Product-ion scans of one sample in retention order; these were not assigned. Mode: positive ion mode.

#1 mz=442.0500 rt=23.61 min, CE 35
x = [126.0902, 129.0332, 175.0168, 196.9768, 214.7872, 264.0797, 269.1554, 318.1497, 339.0336, 350.1256, 367.7381, 369.9488, 377.1873, 379.2836, 396.0608, 397.1738, 397.9303, 405.7299, 414.2317, 423.8058, 424.7405]
rel_int = [204, 83, 83, 83, 123, 132, 259, 91, 244, 212, 186, 221, 91, 107, 405, 238, 59, 92, 122, 999, 157]

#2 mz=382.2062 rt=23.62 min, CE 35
x = [132.0603, 148.0578, 235.0465, 235.9721, 252.9803, 319.8712, 322.9135, 329.0416, 335.9224, 336.7291, 346.1315, 364.0757, 365.0420, 373.1475]
rel_int = [128, 68, 189, 75, 999, 40, 41, 36, 57, 71, 31, 175, 37, 33]

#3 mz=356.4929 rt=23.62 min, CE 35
x = [152.0055, 162.9587, 177.0345, 194.0450, 208.9971, 224.9049, 225.7383, 227.0040, 233.8882, 237.1724, 240.2125, 241.1606, 250.9909, 255.8459, 259.9438, 267.1710, 269.0576, 270.1993, 274.0202, 275.1619, 276.1193, 289.1946, 293.9711, 296.7137, 297.3217, 310.0394, 311.2214, 314.8186, 320.0995, 327.1331, 338.3775, 339.0743, 340.1289, 347.8904]
rel_int = [32, 43, 43, 144, 77, 91, 60, 52, 67, 32, 31, 57, 57, 48, 48, 40, 196, 107, 60, 54, 104, 135, 40, 150, 79, 71, 303, 351, 79, 34, 999, 369, 31, 225]

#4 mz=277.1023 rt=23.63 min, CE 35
x = [129.9670, 134.0743, 148.0278, 230.9518, 235.2160, 241.2123, 259.0668]
rel_int = [39, 34, 999, 62, 741, 40, 220]

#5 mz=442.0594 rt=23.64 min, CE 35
x = [133.9297, 136.0824, 164.0508, 181.2310, 256.1312, 263.1433, 280.3477, 284.1180, 288.0566, 294.1234, 307.8976, 314.1019, 327.2556, 339.0086, 342.3160, 354.1643, 364.1380, 368.7077, 369.9898, 378.6609, 383.3281, 396.1155, 397.8969, 404.0923, 405.4015, 407.4247, 423.7949, 425.0492]
rel_int = [138, 72, 164, 91, 124, 118, 84, 56, 130, 77, 70, 131, 77, 64, 111, 63, 102, 298, 999, 97, 159, 393, 243, 70, 194, 198, 170, 273]

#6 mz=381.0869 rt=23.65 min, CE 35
x = [201.0884, 217.0388, 218.9219, 231.1828, 233.0435, 234.2519, 235.1568, 245.1188, 251.0360, 251.9822, 258.2379, 261.0759, 262.7951, 279.1687, 284.1530, 287.9559, 290.9674, 303.0903, 304.2072, 312.3544, 317.1387, 321.1711, 322.0544, 335.1134, 336.9453, 344.9514, 351.0361, 353.2115, 361.0603, 363.0307, 365.0188]
rel_int = [110, 147, 202, 111, 142, 67, 49, 45, 205, 511, 38, 56, 106, 177, 184, 41, 219, 67, 41, 45, 66, 458, 49, 211, 56, 178, 143, 75, 67, 999, 45]

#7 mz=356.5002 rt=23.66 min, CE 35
x = [104.8940, 131.0266, 177.1070, 181.9018, 194.0522, 194.8150, 200.9054, 217.8509, 223.2048, 225.0955, 226.9940, 233.0610, 236.7577, 239.2364, 249.2182, 257.0525, 264.0903, 268.0963, 269.2268, 270.0625, 274.1558, 294.1877, 296.9710, 298.1344, 302.8658, 310.1800, 310.7999, 312.0688, 313.3763, 314.0909, 314.9829, 329.2391, 333.0033, 339.3793, 340.2772, 347.0669]
rel_int = [146, 171, 484, 130, 401, 222, 172, 119, 249, 178, 282, 455, 248, 155, 112, 104, 146, 152, 124, 177, 155, 356, 220, 281, 161, 661, 161, 157, 256, 424, 999, 132, 172, 718, 229, 283]

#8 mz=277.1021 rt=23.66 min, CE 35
x = [130.1121, 147.9453, 205.0129, 231.0785, 235.1790, 258.9653]
rel_int = [33, 999, 32, 45, 733, 300]

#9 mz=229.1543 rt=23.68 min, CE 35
x = [69.9779, 113.9465, 123.9951, 142.0576, 146.9055, 170.0171, 211.0263]
rel_int = [161, 35, 69, 999, 34, 83, 155]

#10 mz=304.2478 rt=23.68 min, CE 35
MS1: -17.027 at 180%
x = [123.8532, 142.0191, 199.0426, 203.0266, 214.9336, 219.0992, 245.1873, 246.2413, 258.1042, 259.2550, 260.0141, 262.9216, 267.8722, 273.9490, 274.9075, 280.7721, 285.0240, 286.2469, 287.0911, 288.0575]
rel_int = [64, 115, 78, 70, 41, 61, 58, 57, 93, 58, 86, 210, 44, 54, 30, 189, 71, 999, 612, 45]

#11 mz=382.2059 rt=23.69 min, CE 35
x = [131.9941, 217.8544, 220.1943, 235.1659, 235.9958, 253.0365, 364.0791]
rel_int = [56, 89, 44, 156, 59, 999, 93]

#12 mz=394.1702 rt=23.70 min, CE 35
x = [119.1421, 136.9255, 146.9688, 166.2050, 179.1456, 182.1515, 196.9790, 209.0883, 213.9877, 227.2499, 232.0287, 241.8718, 263.1053, 270.2267, 303.8168, 310.8128, 313.1669, 318.9788, 323.1525, 331.9882, 333.3372, 334.9435, 335.7897, 341.0133, 346.1112, 347.7791, 349.9463, 352.1057, 358.8084, 364.0818, 375.9263, 377.0753, 388.0795]
rel_int = [72, 66, 314, 36, 632, 34, 999, 39, 76, 32, 145, 67, 44, 46, 167, 102, 44, 68, 58, 41, 37, 85, 57, 34, 34, 94, 490, 44, 330, 192, 199, 77, 179]

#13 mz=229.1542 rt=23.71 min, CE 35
x = [69.9036, 113.9674, 124.0087, 142.0010, 146.9767, 170.0233, 210.9855]
rel_int = [179, 34, 68, 999, 40, 97, 140]

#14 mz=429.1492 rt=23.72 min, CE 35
x = [150.0333, 267.0696, 411.1904]
rel_int = [108, 999, 32]

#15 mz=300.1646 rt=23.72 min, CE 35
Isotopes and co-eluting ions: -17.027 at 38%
x = [94.9892, 119.9894, 121.0542, 136.1115, 137.0382, 138.0542, 202.1107, 225.9930, 238.2161, 240.0508, 253.9914, 255.1194, 259.0022, 264.2179, 265.2493, 281.9799, 282.9445, 283.9316, 286.1712, 298.3555]
rel_int = [31, 72, 130, 130, 30, 47, 524, 71, 52, 41, 113, 159, 38, 104, 50, 999, 730, 47, 341, 35]

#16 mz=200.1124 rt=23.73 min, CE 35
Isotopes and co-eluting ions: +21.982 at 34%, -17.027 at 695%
x = [84.0578, 93.9083, 97.0394, 98.0735, 100.0431, 110.9196, 112.1017, 116.1344, 122.0126, 126.0592, 136.0894, 140.0201, 152.0521, 154.0827, 156.0638, 158.1292, 158.9084, 163.9589, 165.1702, 172.1598, 182.0048, 183.0423]
rel_int = [102, 34, 92, 48, 44, 54, 68, 34, 60, 111, 44, 37, 149, 147, 30, 78, 379, 112, 39, 193, 999, 643]

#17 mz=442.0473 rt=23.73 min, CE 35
x = [132.0907, 144.1707, 204.1152, 213.0605, 216.2640, 226.0463, 227.1205, 261.9324, 263.8295, 269.1837, 280.2878, 293.1586, 304.0483, 319.2821, 320.0604, 323.9810, 327.3687, 344.2375, 350.1253, 361.3865, 363.7125, 368.0660, 370.0857, 381.8538, 388.2353, 396.0183, 406.2866, 423.4514, 424.4907, 425.4135]
rel_int = [133, 156, 76, 246, 306, 123, 109, 101, 101, 150, 522, 101, 246, 68, 101, 206, 209, 172, 133, 125, 68, 178, 999, 157, 125, 60, 836, 943, 581, 141]

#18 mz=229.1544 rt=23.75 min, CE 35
x = [70.0352, 113.9775, 123.9313, 141.9500, 170.0362, 210.9269]
rel_int = [162, 43, 75, 999, 111, 140]

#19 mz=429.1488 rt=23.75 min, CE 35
x = [149.9880, 267.1251, 411.0175]
rel_int = [140, 999, 62]

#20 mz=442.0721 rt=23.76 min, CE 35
x = [138.8602, 144.8117, 151.9261, 156.1411, 174.0123, 203.7931, 214.1594, 230.8350, 244.2108, 250.8158, 252.2244, 253.0193, 263.1794, 303.2486, 309.9824, 315.2516, 318.1862, 319.2609, 337.2780, 341.8659, 353.3294, 354.1122, 367.6971, 370.0264, 377.8646, 383.0756, 395.9796, 398.7614, 407.1158, 424.1463, 424.9953]
rel_int = [52, 62, 71, 126, 92, 134, 37, 131, 168, 82, 62, 102, 62, 139, 67, 171, 91, 67, 77, 126, 92, 77, 77, 999, 97, 162, 526, 106, 96, 634, 162]

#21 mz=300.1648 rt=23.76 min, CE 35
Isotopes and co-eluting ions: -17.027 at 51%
x = [107.1320, 118.0866, 119.9884, 121.0445, 136.1595, 138.0030, 193.0649, 198.9117, 202.0890, 229.1088, 240.1793, 240.8933, 254.0073, 255.2243, 258.3181, 259.1241, 262.9371, 264.2997, 282.0737, 282.9536, 283.8926, 286.1165]
rel_int = [31, 30, 42, 173, 100, 82, 40, 131, 907, 45, 58, 56, 161, 56, 32, 42, 51, 34, 999, 938, 128, 390]

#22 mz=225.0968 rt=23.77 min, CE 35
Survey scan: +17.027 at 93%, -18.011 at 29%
x = [86.9390, 104.9395, 147.0743, 161.1075, 165.0928, 179.0483, 179.9754, 181.0814, 183.9514, 188.9171, 196.9016, 202.0703, 207.0107, 208.0847, 209.0338]
rel_int = [32, 75, 52, 38, 57, 66, 41, 31, 145, 67, 106, 30, 999, 123, 284]

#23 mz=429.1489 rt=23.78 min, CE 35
x = [149.9419, 267.0811, 411.2196]
rel_int = [146, 999, 33]

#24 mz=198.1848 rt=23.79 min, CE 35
x = [67.0306, 68.9838, 71.0038, 72.0257, 78.9652, 80.9378, 82.9513, 84.9481, 85.9560, 90.9879, 92.9955, 94.9506, 96.9435, 100.0300, 106.9132, 109.0589, 110.0268, 110.9856, 113.9781, 121.0233, 124.0895, 125.0601, 126.1433, 128.1156, 135.0634, 139.0377, 141.9252, 152.0278, 153.9877, 156.1605, 157.0066, 163.0076, 170.0827, 175.0801, 180.0019, 181.0172]
rel_int = [228, 472, 169, 184, 196, 534, 999, 45, 144, 57, 456, 503, 923, 342, 675, 154, 97, 288, 347, 453, 84, 169, 42, 350, 143, 75, 85, 310, 57, 150, 46, 249, 122, 68, 790, 193]

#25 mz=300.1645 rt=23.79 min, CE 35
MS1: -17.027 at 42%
x = [103.0986, 120.0311, 120.9240, 137.9678, 199.0745, 202.0724, 203.1469, 209.7701, 219.1143, 231.0885, 238.1344, 239.7490, 254.2155, 255.2727, 258.1840, 259.2071, 272.1725, 281.9702, 282.9823, 284.0657, 285.3400, 286.1865, 291.1938, 293.7117]
rel_int = [42, 95, 181, 78, 39, 999, 54, 41, 34, 30, 58, 143, 107, 44, 51, 41, 74, 733, 896, 92, 31, 535, 92, 39]

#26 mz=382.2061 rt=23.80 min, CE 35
x = [132.1109, 218.0302, 220.1150, 235.0612, 236.0356, 253.0882, 364.0419]
rel_int = [43, 72, 35, 226, 58, 999, 58]

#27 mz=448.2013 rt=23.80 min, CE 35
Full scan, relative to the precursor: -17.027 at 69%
x = [182.1156, 285.9708, 298.7459, 311.1053, 313.2276, 321.7861, 325.1032, 326.9902, 330.0093, 333.0176, 342.1273, 344.2855, 350.2009, 357.9464, 360.1357, 375.7998, 381.9035, 389.1585, 402.0167, 402.8678, 404.1591, 413.2117, 430.1266, 430.8974, 439.2110]
rel_int = [188, 79, 164, 175, 72, 86, 112, 201, 217, 226, 156, 74, 416, 112, 86, 65, 136, 227, 51, 119, 102, 72, 999, 368, 298]

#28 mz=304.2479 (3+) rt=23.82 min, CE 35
x = [106.8558, 123.9716, 142.0305, 182.8814, 198.7579, 199.5419, 203.1396, 205.2436, 214.9305, 241.2439, 244.0129, 245.9647, 258.0305, 263.0665, 272.1860, 273.9339, 286.1113, 286.8515, 470.1968]
rel_int = [41, 46, 123, 34, 73, 35, 44, 32, 78, 37, 67, 36, 76, 111, 31, 73, 882, 999, 41]

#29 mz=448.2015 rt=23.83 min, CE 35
x = [136.1817, 164.9571, 166.2053, 182.1001, 234.2155, 243.1306, 248.0591, 254.7113, 259.0666, 261.1004, 268.2475, 269.3377, 286.1173, 307.3491, 313.0605, 313.9753, 330.0794, 346.0661, 350.0792, 355.3872, 361.1232, 365.2513, 373.1471, 382.4038, 394.1928, 402.0887, 403.0761, 412.1080, 417.8173, 420.4166, 430.2451, 431.0499, 432.2887, 439.2380]
rel_int = [132, 129, 65, 584, 70, 53, 155, 103, 115, 232, 219, 48, 127, 65, 184, 93, 76, 132, 375, 76, 76, 76, 48, 59, 155, 185, 282, 93, 205, 82, 999, 579, 98, 93]

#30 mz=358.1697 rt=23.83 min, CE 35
x = [110.0433, 147.8838, 151.0485, 160.0604, 178.0765, 196.0539, 227.1056, 272.1372, 295.0135, 296.2045, 298.1450, 314.0767, 340.3420]
rel_int = [45, 65, 95, 48, 281, 999, 37, 107, 113, 49, 42, 60, 324]

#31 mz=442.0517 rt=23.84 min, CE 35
x = [131.0830, 144.0229, 215.8412, 238.9061, 248.1151, 260.2693, 281.0899, 282.8749, 290.1487, 294.0593, 296.0921, 301.2126, 312.8271, 342.2698, 365.2559, 369.0765, 370.1097, 382.4539, 385.9270, 388.1084, 398.1681, 406.1683, 406.9315, 412.2342, 413.3670, 424.1619, 425.2025]
rel_int = [100, 148, 118, 100, 195, 92, 61, 60, 568, 217, 116, 92, 69, 68, 188, 108, 326, 204, 349, 279, 515, 116, 100, 108, 252, 999, 147]

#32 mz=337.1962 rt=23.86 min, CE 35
x = [130.0017, 132.0183, 174.9740, 187.9525, 193.0740, 205.9904, 246.8172, 255.0096, 274.9740, 291.0279, 293.1778, 294.3558, 301.3618, 305.0768, 306.9937, 309.3109, 319.0221, 320.0887, 329.1608]
rel_int = [206, 35, 999, 37, 36, 329, 85, 44, 80, 154, 45, 31, 85, 97, 48, 54, 354, 378, 48]

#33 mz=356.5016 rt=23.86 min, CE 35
x = [177.0552, 194.0237, 205.0304, 212.8651, 223.1967, 227.0175, 229.1805, 238.0696, 240.0275, 264.0804, 268.0166, 272.1161, 281.1508, 293.0848, 296.2457, 308.3090, 309.1190, 314.8811, 325.1519, 328.2061, 329.3118, 333.0591, 336.0021, 338.2654, 339.1214]
rel_int = [178, 96, 156, 35, 128, 69, 31, 44, 31, 52, 43, 35, 55, 62, 97, 48, 31, 234, 70, 45, 39, 100, 62, 999, 335]

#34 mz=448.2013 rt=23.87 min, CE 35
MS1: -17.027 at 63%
x = [132.0557, 146.0534, 166.1839, 168.8609, 182.0464, 195.0651, 203.1863, 251.1980, 255.1446, 261.1154, 268.9450, 272.7260, 286.2527, 292.1402, 297.6927, 298.9417, 300.9300, 306.1960, 312.8076, 325.0719, 328.8730, 331.3655, 332.2250, 333.0377, 350.0009, 355.1156, 366.1314, 389.0528, 402.0349, 403.8713, 407.2753, 412.3690, 416.2065, 419.9106, 429.9594, 430.9966]
rel_int = [88, 154, 138, 130, 794, 96, 88, 96, 403, 138, 80, 113, 138, 115, 230, 238, 474, 469, 97, 147, 286, 130, 155, 271, 113, 138, 171, 199, 317, 176, 122, 254, 195, 150, 999, 459]

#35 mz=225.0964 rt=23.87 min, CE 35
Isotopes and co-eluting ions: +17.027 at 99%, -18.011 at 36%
x = [100.0653, 104.9226, 118.9900, 120.9371, 146.9185, 154.9861, 161.0641, 163.2047, 164.8199, 166.9750, 169.0140, 179.0792, 181.0984, 183.0541, 183.9988, 189.1236, 197.0013, 206.9630, 208.0705, 209.0918]
rel_int = [41, 75, 39, 36, 140, 56, 48, 36, 77, 40, 41, 65, 108, 49, 99, 91, 125, 999, 187, 404]

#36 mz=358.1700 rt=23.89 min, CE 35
x = [109.9965, 148.1610, 151.1538, 160.1530, 177.9531, 196.1145, 226.1156, 272.1007, 294.9093, 298.0900, 301.0748, 312.1557, 323.3956, 339.2349, 339.8663]
rel_int = [91, 48, 215, 58, 249, 999, 49, 163, 263, 32, 51, 68, 48, 43, 55]

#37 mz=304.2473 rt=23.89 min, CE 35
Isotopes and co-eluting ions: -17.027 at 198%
x = [142.0749, 147.0668, 187.9909, 189.1421, 198.9776, 202.9134, 204.1093, 215.0200, 215.8102, 232.1156, 257.9676, 259.0281, 263.0170, 274.0700, 280.9133, 286.0294, 286.8112, 289.7169]
rel_int = [284, 32, 61, 42, 77, 75, 34, 88, 54, 44, 301, 115, 102, 60, 40, 999, 932, 39]

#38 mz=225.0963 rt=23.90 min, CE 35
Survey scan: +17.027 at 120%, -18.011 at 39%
x = [105.0430, 136.9684, 147.0280, 164.9977, 179.0382, 181.0389, 182.8667, 183.9536, 189.1409, 197.0511, 206.9733, 208.0569, 209.1004, 215.9753]
rel_int = [73, 31, 56, 56, 71, 119, 35, 100, 62, 160, 999, 161, 314, 70]

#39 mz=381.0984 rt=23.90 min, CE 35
x = [128.0823, 129.9157, 176.0842, 182.0151, 197.0734, 202.1866, 216.8060, 231.2721, 233.0877, 234.2130, 243.1364, 249.1570, 251.0353, 252.0882, 263.0110, 264.9832, 269.0366, 273.8220, 276.7235, 281.0728, 290.9109, 300.1591, 305.3569, 307.2104, 335.1324, 337.3637, 338.7198, 343.0805, 344.9468, 351.1154, 357.9334, 363.0457, 364.3521, 372.1238]
rel_int = [39, 54, 47, 105, 45, 93, 36, 95, 263, 237, 34, 195, 209, 999, 149, 30, 30, 80, 67, 129, 53, 56, 59, 44, 127, 30, 44, 79, 208, 99, 85, 786, 42, 218]

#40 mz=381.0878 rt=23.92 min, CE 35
x = [115.9255, 170.9053, 179.1167, 191.2340, 194.0828, 200.9366, 215.8935, 216.9022, 221.2013, 233.0897, 234.1784, 235.0844, 240.1065, 248.0586, 248.9180, 251.1698, 252.0993, 259.9466, 263.1319, 280.9319, 289.1723, 292.8393, 300.8080, 306.0445, 321.1912, 322.1091, 325.2827, 335.0999, 337.1243, 344.8068, 351.1948, 363.1169, 364.9667, 371.2387, 373.1602]
rel_int = [35, 38, 87, 51, 51, 304, 41, 111, 31, 113, 93, 114, 64, 35, 111, 437, 999, 38, 272, 121, 61, 70, 38, 70, 223, 31, 44, 350, 182, 54, 139, 951, 64, 116, 35]

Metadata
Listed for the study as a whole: Petroselinum crispum, blank sample
Mass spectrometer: LTQ-FT (Thermo Fisher Scientific)
Sample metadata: organism: Petroselinum crispum; tissue: shoot; cultivar: Paramount
Data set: LC-MS analysis of parsley
